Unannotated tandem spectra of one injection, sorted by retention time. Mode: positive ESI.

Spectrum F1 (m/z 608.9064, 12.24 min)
HIGH [>33%]: m/z 200.953, 226.952
MID [8-33%]: m/z 132.980, 135.003, 150.132, 201.957, 202.997, 241.013, 249.162, 265.972, 270.972, 336.926, 338.959, 373.226

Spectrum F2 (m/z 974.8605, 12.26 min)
HIGH [>33%]: m/z 226.952, 362.923, 430.912, 498.904, 566.886, 702.862
MID [8-33%]: m/z 158.968, 294.935, 420.871, 500.902, 568.902, 634.870, 770.842, 936.305

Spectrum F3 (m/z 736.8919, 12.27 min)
HIGH [>33%]: m/z 226.949
MID [8-33%]: m/z 158.959, 227.955, 294.932, 336.920, 363.925, 409.211, 430.912, 498.898, 500.893, 566.884, 599.863, 634.882, 668.860

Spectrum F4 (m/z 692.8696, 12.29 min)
HIGH [>33%]: m/z 216.922, 226.947, 420.887
MID [8-33%]: m/z 158.961, 200.952, 218.918, 235.120, 235.948, 294.941, 336.920, 352.891, 362.928, 379.923, 472.894

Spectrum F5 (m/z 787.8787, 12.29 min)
HIGH [>33%]: m/z 158.964, 226.949, 362.924, 379.913, 430.917
MID [8-33%]: m/z 221.112, 228.951, 294.941, 336.920, 378.907, 447.900, 472.916, 498.908, 762.817

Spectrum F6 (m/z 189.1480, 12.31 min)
HIGH [>33%]: m/z 134.095, 135.102, 149.117
MID [8-33%]: m/z 132.081, 133.084, 148.114, 160.116, 172.111, 173.110, 187.122
LOW [<8%]: m/z 131.078, 159.095

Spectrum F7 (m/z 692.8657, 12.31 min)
HIGH [>33%]: m/z 226.952
MID [8-33%]: m/z 129.989, 200.949, 208.945, 216.921, 227.951, 336.926, 352.898, 354.904, 362.927, 407.926, 420.882, 472.904, 578.524

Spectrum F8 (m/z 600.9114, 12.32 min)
HIGH [>33%]: m/z 226.951
MID [8-33%]: m/z 158.963, 200.949, 227.957, 294.941, 328.924, 362.929, 379.921, 425.131, 430.910, 455.388, 467.237, 565.327, 570.877

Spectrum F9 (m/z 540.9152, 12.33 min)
HIGH [>33%]: m/z 200.953, 226.953
MID [8-33%]: m/z 129.987, 132.998, 135.003, 169.045, 216.924, 243.932, 268.960, 283.285, 310.939, 339.157, 383.921, 538.586

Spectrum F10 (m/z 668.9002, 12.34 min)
HIGH [>33%]: m/z 158.964, 226.950, 362.930, 430.914
MID [8-33%]: m/z 200.958, 218.918, 279.178, 294.941, 298.919, 326.889, 363.945, 498.889, 566.885, 603.530

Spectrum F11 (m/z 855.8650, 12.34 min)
HIGH [>33%]: m/z 158.966, 226.954, 378.921, 430.918, 447.915
MID [8-33%]: m/z 336.934, 354.909, 380.963, 404.950, 432.952, 566.880, 582.882, 583.876, 686.507

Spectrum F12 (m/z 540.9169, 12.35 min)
HIGH [>33%]: m/z 200.951, 226.955
MID [8-33%]: m/z 121.060, 123.041, 129.989, 131.995, 135.000, 158.968, 202.995, 223.100, 230.923, 270.981, 283.329, 471.397

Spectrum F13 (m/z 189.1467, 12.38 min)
HIGH [>33%]: m/z 134.096, 149.119
MID [8-33%]: m/z 91.054, 119.086, 135.096, 137.080, 148.111, 150.120, 150.159, 159.102, 160.098, 173.106, 174.126, 175.117

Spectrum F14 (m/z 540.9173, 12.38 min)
HIGH [>33%]: m/z 200.950
MID [8-33%]: m/z 129.985, 135.002, 158.960, 193.083, 203.102, 207.141, 226.951, 247.244, 268.900, 270.966, 280.994, 282.286, 301.215

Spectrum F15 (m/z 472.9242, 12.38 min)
HIGH [>33%]: m/z 200.949
MID [8-33%]: m/z 129.986, 135.003, 158.971, 197.977, 226.950, 227.952, 235.136, 245.118, 265.960, 270.972, 294.941, 470.325, 471.330

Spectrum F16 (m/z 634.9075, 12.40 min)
HIGH [>33%]: m/z 226.951
MID [8-33%]: m/z 158.964, 294.939, 362.922
LOW [<8%]: m/z 141.937, 227.954, 228.952, 430.913, 633.372

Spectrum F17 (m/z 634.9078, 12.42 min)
HIGH [>33%]: m/z 226.951
MID [8-33%]: m/z 158.964, 294.941, 362.927
LOW [<8%]: m/z 430.910

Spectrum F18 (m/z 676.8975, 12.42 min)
HIGH [>33%]: m/z 226.950, 270.979, 336.923, 404.917
MID [8-33%]: m/z 158.962, 200.952, 265.965, 337.925, 362.923, 472.902, 472.942, 474.938, 582.891, 673.465

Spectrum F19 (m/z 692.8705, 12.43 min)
HIGH [>33%]: m/z 145.027, 200.950, 216.922, 226.950
MID [8-33%]: m/z 158.964, 211.136, 218.923, 352.900, 353.269, 362.931, 412.936, 420.877, 430.918, 616.205

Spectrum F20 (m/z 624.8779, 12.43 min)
HIGH [>33%]: m/z 200.954, 216.924, 226.951, 362.919
MID [8-33%]: m/z 135.003, 158.962, 173.083, 218.915, 227.965, 243.935, 266.966, 270.984, 347.940, 366.910

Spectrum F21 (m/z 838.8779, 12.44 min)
HIGH [>33%]: m/z 226.951, 362.926, 430.915
MID [8-33%]: m/z 294.942, 363.082, 420.889, 498.902, 702.853
LOW [<8%]: m/z 158.963, 176.935, 227.953, 497.825, 566.880, 634.877

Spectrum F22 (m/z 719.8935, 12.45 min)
HIGH [>33%]: m/z 226.950, 362.927
MID [8-33%]: m/z 240.921, 242.924, 243.944, 336.922, 337.931, 357.196, 378.903, 435.283, 469.910, 546.815, 575.324, 717.537

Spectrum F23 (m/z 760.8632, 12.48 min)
HIGH [>33%]: m/z 216.922, 226.953, 336.926, 362.931, 420.892
MID [8-33%]: m/z 158.960, 200.954, 265.956, 352.899, 354.899, 366.900, 389.332, 498.903, 702.898

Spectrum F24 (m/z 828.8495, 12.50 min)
HIGH [>33%]: m/z 158.966, 226.955, 336.934, 352.895
MID [8-33%]: m/z 200.951, 218.920, 294.930, 362.932, 422.884, 430.915, 488.884, 498.918, 556.864, 634.870

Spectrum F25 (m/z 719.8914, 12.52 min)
HIGH [>33%]: m/z 226.952, 379.922
MID [8-33%]: m/z 158.962, 174.949, 200.955, 216.934, 242.922, 270.984, 311.930, 312.026, 326.887, 362.932, 472.899, 668.085

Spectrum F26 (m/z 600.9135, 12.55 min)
HIGH [>33%]: m/z 158.965, 226.951, 362.922, 430.911
MID [8-33%]: m/z 159.970, 227.957, 243.946, 294.937, 353.922, 465.218, 498.907, 564.854, 599.351, 599.408

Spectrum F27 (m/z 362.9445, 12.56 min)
HIGH [>33%]: m/z 158.964, 226.951
MID [8-33%]: m/z 90.976, 159.966, 203.138, 230.063, 232.060, 233.064, 233.995, 240.062, 242.056, 307.108, 347.160, 361.229

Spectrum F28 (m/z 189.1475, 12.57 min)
HIGH [>33%]: m/z 134.097, 149.119
MID [8-33%]: m/z 91.053, 117.072, 118.067, 121.085, 130.067, 135.103, 146.096, 148.112, 150.124, 160.112, 173.087, 174.121

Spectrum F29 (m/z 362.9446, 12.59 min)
HIGH [>33%]: m/z 90.975, 158.964, 226.950
MID [8-33%]: m/z 200.953, 207.039, 227.888, 230.061, 232.053, 233.057, 240.067, 323.127, 361.200

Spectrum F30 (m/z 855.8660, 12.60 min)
HIGH [>33%]: m/z 226.950, 362.931, 430.918, 447.902
MID [8-33%]: m/z 158.967, 228.956, 291.073, 378.913, 379.919, 446.882, 448.919, 515.893, 566.932, 853.600

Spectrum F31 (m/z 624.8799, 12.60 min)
HIGH [>33%]: m/z 226.952
MID [8-33%]: m/z 200.952, 201.953, 216.923, 218.914, 230.926, 245.048, 263.127, 277.938, 362.927, 367.907, 417.382, 463.241, 476.311

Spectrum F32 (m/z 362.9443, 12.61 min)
HIGH [>33%]: m/z 158.964, 226.954
MID [8-33%]: m/z 90.975, 92.979, 230.069, 231.068, 232.069, 240.049, 241.055, 242.057, 291.123, 295.082, 346.235, 361.377

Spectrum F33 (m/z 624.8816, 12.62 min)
HIGH [>33%]: m/z 158.963, 226.948
MID [8-33%]: m/z 90.977, 200.954, 216.920, 218.917, 295.924, 352.896, 354.898, 362.945, 412.140, 474.875, 622.387, 623.366

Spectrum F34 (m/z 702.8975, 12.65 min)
HIGH [>33%]: m/z 226.951, 362.925
MID [8-33%]: m/z 294.937
LOW [<8%]: m/z 158.963, 159.962, 221.088, 227.952, 228.963, 295.944, 430.911, 498.906

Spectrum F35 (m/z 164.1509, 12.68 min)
HIGH [>33%]: m/z 134.096, 135.103, 148.112
MID [8-33%]: m/z 108.079, 119.074, 120.084, 121.086, 122.098, 136.107, 149.120, 150.124
LOW [<8%]: m/z 92.054, 110.092, 146.083

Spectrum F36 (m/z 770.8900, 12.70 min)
HIGH [>33%]: m/z 226.951, 362.928, 430.916
MID [8-33%]: m/z 294.941
LOW [<8%]: m/z 158.964, 227.963, 228.956, 295.947, 301.206, 361.234, 378.146, 498.905, 503.232, 575.064

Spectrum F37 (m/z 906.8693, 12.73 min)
HIGH [>33%]: m/z 226.952, 362.929, 430.916, 498.902
MID [8-33%]: m/z 430.968, 431.937, 566.890, 634.885
LOW [<8%]: m/z 279.054, 332.198, 499.912, 567.897, 587.385, 701.926

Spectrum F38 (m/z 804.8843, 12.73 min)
HIGH [>33%]: m/z 226.952, 294.939
MID [8-33%]: m/z 228.956, 363.932, 430.914, 447.898, 469.926, 530.851, 532.877, 566.879, 583.905, 669.163, 710.844, 770.866

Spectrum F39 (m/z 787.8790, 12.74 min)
HIGH [>33%]: m/z 226.953
MID [8-33%]: m/z 200.957, 227.966, 243.938, 294.938, 336.928, 379.919, 393.308, 404.937, 430.924, 446.898, 447.900, 469.930, 692.132

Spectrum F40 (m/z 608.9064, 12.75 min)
HIGH [>33%]: m/z 200.953, 265.961, 336.926, 404.911
MID [8-33%]: m/z 129.989, 226.952, 242.918, 270.979, 327.913, 362.900, 430.916, 469.946, 472.901, 583.876

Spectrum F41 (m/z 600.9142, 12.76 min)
HIGH [>33%]: m/z 226.952, 430.915
MID [8-33%]: m/z 158.970, 181.081, 228.958, 241.110, 295.148, 352.911, 354.903, 362.928, 363.941, 422.913, 431.911, 501.911

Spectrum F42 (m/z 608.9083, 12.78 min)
HIGH [>33%]: m/z 200.951, 226.950
MID [8-33%]: m/z 107.963, 129.993, 158.966, 174.949, 201.972, 265.956, 268.933, 270.981, 294.941, 310.908, 336.928, 362.925

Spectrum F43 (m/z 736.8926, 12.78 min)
HIGH [>33%]: m/z 226.951, 294.938, 362.924, 430.914, 566.890
MID [8-33%]: m/z 243.935, 338.974, 401.944, 465.221, 472.891, 540.869, 634.871, 702.882, 734.518

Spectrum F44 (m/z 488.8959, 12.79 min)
HIGH [>33%]: m/z 158.963, 226.957
MID [8-33%]: m/z 107.968, 123.041, 142.953, 159.967, 160.960, 200.945, 230.930, 255.120, 261.183, 335.159, 487.328, 487.364

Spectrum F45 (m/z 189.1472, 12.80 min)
HIGH [>33%]: m/z 134.096, 149.120
MID [8-33%]: m/z 91.050, 105.069, 118.969, 135.101, 148.106, 150.123, 159.090, 160.110, 173.100, 174.108, 189.146
LOW [<8%]: m/z 108.079

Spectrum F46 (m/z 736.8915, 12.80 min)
HIGH [>33%]: m/z 226.950, 362.928, 430.913
MID [8-33%]: m/z 158.966, 295.938, 309.983, 381.294, 464.897, 504.244, 530.864, 566.892, 634.872, 641.156, 719.830

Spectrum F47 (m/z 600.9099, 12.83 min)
HIGH [>33%]: m/z 226.950, 430.914
MID [8-33%]: m/z 200.955, 228.955, 259.915, 283.124, 327.038, 336.917, 344.866, 362.930, 447.893, 498.904, 566.886, 567.897

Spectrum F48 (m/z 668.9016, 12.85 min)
HIGH [>33%]: m/z 226.949, 362.923
MID [8-33%]: m/z 158.961, 200.950, 227.957, 270.977, 278.196, 294.937, 336.929, 363.919, 396.929, 430.912, 498.896, 637.878

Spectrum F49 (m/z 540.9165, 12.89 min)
HIGH [>33%]: m/z 200.952
MID [8-33%]: m/z 132.984, 137.053, 158.962, 174.929, 220.894, 226.951, 227.951, 265.966, 304.931, 310.924, 336.930, 341.192, 478.293

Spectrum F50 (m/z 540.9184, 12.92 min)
HIGH [>33%]: m/z 200.950
MID [8-33%]: m/z 114.095, 135.005, 158.966, 197.975, 202.998, 226.955, 227.027, 227.954, 230.920, 249.115, 270.979, 298.330, 538.330

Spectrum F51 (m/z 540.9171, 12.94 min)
HIGH [>33%]: m/z 200.951
MID [8-33%]: m/z 46.052, 135.004, 158.961, 226.952, 242.918, 243.943, 248.888, 255.118, 268.128, 268.981, 313.036, 366.895, 403.092

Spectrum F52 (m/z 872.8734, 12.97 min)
HIGH [>33%]: m/z 226.950, 362.925
MID [8-33%]: m/z 106.946, 158.962, 325.125, 430.911, 431.923, 498.898, 534.248, 566.888, 598.839, 634.869, 676.908, 734.971

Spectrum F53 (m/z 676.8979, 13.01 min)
HIGH [>33%]: m/z 200.953, 226.950, 336.924, 404.916, 472.901
MID [8-33%]: m/z 158.962, 270.977, 333.948, 401.935, 430.909, 469.928, 498.886, 540.883, 608.862

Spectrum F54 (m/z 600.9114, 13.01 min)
HIGH [>33%]: m/z 158.962, 226.950, 362.926, 430.910
MID [8-33%]: m/z 227.953, 268.940, 294.934, 363.287, 364.926, 394.880, 434.893, 466.788, 498.897, 576.317

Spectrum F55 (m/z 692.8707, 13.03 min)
HIGH [>33%]: m/z 158.962, 226.952, 362.930, 420.885
MID [8-33%]: m/z 216.922, 352.898, 422.882, 430.916, 488.881, 490.889, 498.903, 502.893, 566.904, 690.167

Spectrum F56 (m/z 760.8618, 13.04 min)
HIGH [>33%]: m/z 158.965, 216.923, 226.952, 352.904, 430.913, 540.895
MID [8-33%]: m/z 200.956, 274.881, 294.940, 354.908, 362.926, 421.895, 472.903, 488.874

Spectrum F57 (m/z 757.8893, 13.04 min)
HIGH [>33%]: m/z 158.963, 226.952, 420.887, 488.874, 556.865, 676.868
MID [8-33%]: m/z 362.928, 430.917, 498.898, 566.891, 608.891, 624.845, 656.813, 744.852

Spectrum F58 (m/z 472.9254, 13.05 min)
HIGH [>33%]: m/z 158.965, 200.951, 226.952
MID [8-33%]: m/z 132.983, 135.003, 207.133, 217.124, 230.926, 235.106, 266.960, 294.942, 441.317, 471.310, 471.349

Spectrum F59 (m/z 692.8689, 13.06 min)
HIGH [>33%]: m/z 158.963, 216.922, 226.952, 352.896
MID [8-33%]: m/z 198.971, 200.953, 336.930, 354.903, 362.928, 404.915, 422.880, 472.898, 488.883, 502.896

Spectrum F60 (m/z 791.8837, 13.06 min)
HIGH [>33%]: m/z 226.949, 227.953, 294.944, 362.925, 566.899
MID [8-33%]: m/z 158.959, 200.956, 393.231, 404.913, 472.907, 516.881, 657.142, 744.846, 789.482

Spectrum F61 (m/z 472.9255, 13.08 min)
HIGH [>33%]: m/z 158.963, 200.951
MID [8-33%]: m/z 129.987, 132.994, 135.003, 201.958, 202.954, 226.948, 227.956, 246.082, 271.983, 295.841, 311.941, 415.240

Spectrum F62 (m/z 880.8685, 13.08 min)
HIGH [>33%]: m/z 226.949, 362.923, 430.914, 472.905, 608.875, 676.868, 744.842
MID [8-33%]: m/z 228.951, 294.939, 404.912, 458.419, 469.912, 540.897, 610.918

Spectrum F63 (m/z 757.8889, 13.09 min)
HIGH [>33%]: m/z 226.952
MID [8-33%]: m/z 158.962, 294.938, 352.897, 362.923, 404.913, 420.886, 430.915, 472.896, 488.874, 498.902, 540.881, 566.876, 744.838

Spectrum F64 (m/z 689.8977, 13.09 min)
HIGH [>33%]: m/z 226.949, 336.930, 362.920, 420.879, 430.919
MID [8-33%]: m/z 158.961, 200.953, 216.923, 352.892, 363.938, 404.898, 472.892, 540.885, 608.889

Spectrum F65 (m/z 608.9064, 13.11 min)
HIGH [>33%]: m/z 200.950
MID [8-33%]: m/z 201.956, 226.951, 310.923, 336.925
LOW [<8%]: m/z 90.976, 106.950, 135.003, 158.960, 242.928, 266.955, 268.937, 411.185, 475.326

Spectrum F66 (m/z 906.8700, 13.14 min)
HIGH [>33%]: m/z 226.950, 362.925, 430.914, 498.899
MID [8-33%]: m/z 294.937, 431.915, 566.889, 634.870
LOW [<8%]: m/z 158.964, 228.957, 432.921, 499.911, 702.860, 838.835

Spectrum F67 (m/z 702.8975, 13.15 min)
HIGH [>33%]: m/z 226.952
MID [8-33%]: m/z 158.963, 294.940, 362.928, 430.913
LOW [<8%]: m/z 227.953, 498.904

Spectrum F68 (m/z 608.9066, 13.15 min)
HIGH [>33%]: m/z 200.953
MID [8-33%]: m/z 158.963, 226.951, 336.928
LOW [<8%]: m/z 134.997, 175.035, 242.938, 268.939, 310.927, 378.914, 420.874, 446.891

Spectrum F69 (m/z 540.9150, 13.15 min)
HIGH [>33%]: m/z 200.952
MID [8-33%]: m/z 158.963, 226.952, 310.931
LOW [<8%]: m/z 90.977, 106.968, 174.955, 198.986, 202.953, 228.950, 263.128, 271.165, 316.901, 336.928

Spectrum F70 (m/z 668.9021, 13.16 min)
HIGH [>33%]: m/z 158.964, 226.951, 362.926, 430.914, 498.901, 566.886
MID [8-33%]: m/z 227.944, 242.925, 363.929, 394.887, 500.899, 505.866, 654.830, 667.346

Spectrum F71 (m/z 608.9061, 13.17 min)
HIGH [>33%]: m/z 200.952
MID [8-33%]: m/z 226.951, 336.924, 378.910, 446.898
LOW [<8%]: m/z 104.988, 158.963, 228.961, 268.934, 277.089, 298.084, 514.901, 526.849, 576.891

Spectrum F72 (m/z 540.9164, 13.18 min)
HIGH [>33%]: m/z 200.952
MID [8-33%]: m/z 158.964, 226.951, 310.930
LOW [<8%]: m/z 129.991, 135.003, 174.954, 197.973, 201.962, 227.959, 268.935, 272.924, 308.943, 393.140

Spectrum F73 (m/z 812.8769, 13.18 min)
HIGH [>33%]: m/z 226.950, 404.915, 430.913, 472.904, 608.877
MID [8-33%]: m/z 158.966, 227.956, 242.921, 277.904, 446.891, 519.903, 537.317, 540.885, 602.861

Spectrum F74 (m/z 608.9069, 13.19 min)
HIGH [>33%]: m/z 200.951, 226.948
MID [8-33%]: m/z 158.965, 336.923
LOW [<8%]: m/z 266.910, 268.963, 277.144, 288.922, 294.934, 304.922, 325.167, 373.083, 378.914, 446.891

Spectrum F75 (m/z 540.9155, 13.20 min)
HIGH [>33%]: m/z 200.950
MID [8-33%]: m/z 158.965, 226.950
LOW [<8%]: m/z 106.954, 135.005, 213.036, 220.937, 269.070, 304.914, 310.922, 336.919, 378.884, 425.838, 510.829

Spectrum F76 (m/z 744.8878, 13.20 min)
HIGH [>33%]: m/z 200.949, 226.949, 336.924, 404.907
MID [8-33%]: m/z 158.965, 288.920, 337.933, 362.920, 376.898, 378.913, 407.850, 472.892, 630.833, 694.993

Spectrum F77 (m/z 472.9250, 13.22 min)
HIGH [>33%]: m/z 158.963, 200.950, 224.906, 226.955, 236.922, 259.946, 354.029
MID [8-33%]: m/z 242.914, 266.891, 305.190, 329.146, 334.875, 339.854, 388.890

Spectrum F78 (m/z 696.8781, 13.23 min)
HIGH [>33%]: m/z 158.960, 288.921
MID [8-33%]: m/z 107.964, 226.950, 313.158, 356.917, 386.867, 424.893, 426.895, 432.853, 464.829, 551.951, 552.821, 587.228

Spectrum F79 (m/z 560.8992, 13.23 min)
HIGH [>33%]: m/z 220.931, 288.920
MID [8-33%]: m/z 158.962, 221.939, 226.947, 278.890, 290.930, 291.907, 298.896, 336.922, 351.901, 389.828, 462.849, 523.767

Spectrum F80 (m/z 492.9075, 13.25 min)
HIGH [>33%]: m/z 220.934, 288.922
MID [8-33%]: m/z 90.981, 158.961, 194.925, 238.949, 348.920, 354.900, 363.204, 398.861, 409.226, 457.269, 482.810, 490.361

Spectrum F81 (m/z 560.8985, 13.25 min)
HIGH [>33%]: m/z 220.934, 288.921
MID [8-33%]: m/z 56.890, 158.968, 200.951, 216.943, 226.948, 278.890, 307.108, 324.889, 355.017, 400.827, 458.781, 545.336

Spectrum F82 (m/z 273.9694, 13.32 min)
HIGH [>33%]: m/z 158.925, 230.956
MID [8-33%]: m/z 123.079, 127.975, 140.918, 144.931, 152.948, 162.925, 163.928, 174.900, 176.935, 186.924, 231.885, 237.913

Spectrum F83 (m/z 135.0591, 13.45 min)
HIGH [>33%]: m/z 121.088
MID [8-33%]: m/z 91.051, 93.058, 94.061, 96.086, 105.070, 106.062, 107.066, 117.039, 118.066, 120.079, 122.093, 132.078
LOW [<8%]: m/z 116.931

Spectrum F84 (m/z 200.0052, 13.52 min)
HIGH [>33%]: m/z 122.949, 140.959, 146.958, 152.954, 156.964, 158.969, 176.978
MID [8-33%]: m/z 115.959, 117.937, 124.992, 139.948, 150.951, 151.954, 173.103

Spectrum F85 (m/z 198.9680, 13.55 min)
HIGH [>33%]: m/z 122.949, 140.957, 158.969, 174.973, 176.980
MID [8-33%]: m/z 96.937, 124.972, 138.950, 138.968, 140.986, 150.954, 155.057, 156.967, 157.959

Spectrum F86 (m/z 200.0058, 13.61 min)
HIGH [>33%]: m/z 122.948, 140.957, 156.970, 158.968, 176.977
MID [8-33%]: m/z 73.946, 90.945, 96.962, 116.934, 126.031, 135.944, 159.975, 164.970, 174.976

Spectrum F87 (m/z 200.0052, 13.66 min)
HIGH [>33%]: m/z 122.948, 140.959, 158.968
MID [8-33%]: m/z 98.976, 101.951, 116.992, 123.947, 138.961, 150.958, 156.972, 157.965, 160.969, 168.969, 176.982

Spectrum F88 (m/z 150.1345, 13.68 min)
HIGH [>33%]: m/z 134.096, 135.103
MID [8-33%]: m/z 120.080, 136.106
LOW [<8%]: m/z 106.063, 121.083

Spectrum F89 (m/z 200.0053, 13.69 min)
HIGH [>33%]: m/z 122.948, 138.953, 140.959, 156.963, 158.969, 176.980
MID [8-33%]: m/z 115.961, 116.931, 120.952, 150.954, 155.151, 157.957, 168.961, 194.997

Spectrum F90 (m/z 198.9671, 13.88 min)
HIGH [>33%]: m/z 120.951, 122.947, 138.953, 140.959, 156.961, 158.969, 174.973, 176.981
MID [8-33%]: m/z 97.970, 101.948, 152.948, 157.968, 175.982, 194.989

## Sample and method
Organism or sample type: Acropora yongei
Instrument: maXis
Study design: Acropora yongei corals were examined for changes in platelet-activating factor (PAF) and related lipids under tissue growth, shading versus higher UV light, and competitive interactions.
Material: coral tissue extract
Method: C18 UPLC, positive ESI, maXis Q-TOF
Extract: 70% methanol
Project: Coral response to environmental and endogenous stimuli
